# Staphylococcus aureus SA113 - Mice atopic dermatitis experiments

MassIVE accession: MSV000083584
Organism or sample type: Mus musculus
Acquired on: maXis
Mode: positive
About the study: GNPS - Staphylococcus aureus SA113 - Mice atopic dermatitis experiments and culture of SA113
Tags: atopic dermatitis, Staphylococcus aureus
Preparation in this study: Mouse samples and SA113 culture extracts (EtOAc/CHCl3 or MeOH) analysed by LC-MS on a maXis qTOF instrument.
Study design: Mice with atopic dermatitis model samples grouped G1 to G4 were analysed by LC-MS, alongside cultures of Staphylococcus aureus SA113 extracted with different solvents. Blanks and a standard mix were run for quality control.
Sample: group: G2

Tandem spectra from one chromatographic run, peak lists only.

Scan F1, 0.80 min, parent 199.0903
159.0005(100)
158.9543(98)
153.0961(83)
139.0149(81)
142.0538(77)
179.9021(38)

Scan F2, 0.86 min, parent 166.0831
120.0802(100)
166.0858(87)
121.0845(15)
149.0615(9)
103.0544(6)

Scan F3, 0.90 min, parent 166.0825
166.0856(100)
120.0805(73)
121.0854(8)
149.0581(3)

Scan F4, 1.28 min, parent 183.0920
159.9696(100)
141.9589(94)
125.9616(57)
165.0948(51)
86.0939(48)
89.9440(47)
123.0533(47)
141.1033(42)
123.0451(40)
116.0734(39)

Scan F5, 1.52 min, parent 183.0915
159.9682(100)
159.9340(30)
97.9680(30)
165.0886(28)
141.9574(27)
107.0507(20)
111.0168(19)
121.0631(18)
148.9733(17)
98.9710(16)

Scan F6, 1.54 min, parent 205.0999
188.0703(100)
205.0977(40)
169.0814(17)
189.0703(17)
159.0847(9)
187.1341(9)
142.0668(9)
146.0708(8)
105.9359(8)
146.0518(7)

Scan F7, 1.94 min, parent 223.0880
147.0727(100)
204.0734(80)
91.0552(77)
177.0500(73)
207.1376(69)
88.0047(65)
121.0736(65)
130.0537(64)
84.0750(60)
176.1142(59)

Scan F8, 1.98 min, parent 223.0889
162.1385(100)
198.9567(90)
207.0379(84)
178.0955(82)
218.0893(81)
181.9521(73)
116.0931(69)
203.0834(69)
207.1381(60)
189.1082(57)

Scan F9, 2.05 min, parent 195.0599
195.0628(100)
177.1328(5)
120.0814(4)
178.0913(4)
177.0485(4)
193.1207(3)
131.1051(3)
129.1007(3)

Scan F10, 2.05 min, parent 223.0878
86.0989(100)
184.1552(75)
176.1071(70)
205.1383(70)
200.0382(47)
206.0841(40)
151.9305(25)

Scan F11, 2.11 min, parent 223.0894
130.0504(100)
99.0434(86)
141.0896(61)
205.0606(47)
162.9608(46)
159.9632(41)
182.9865(39)
96.0415(37)
187.0932(35)
205.0775(32)

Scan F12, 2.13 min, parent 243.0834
198.1222(100)
143.1179(67)
225.0729(60)
182.0530(57)
184.1017(52)
155.0720(51)
193.0455(51)
137.0958(40)
181.0841(40)
207.0615(39)
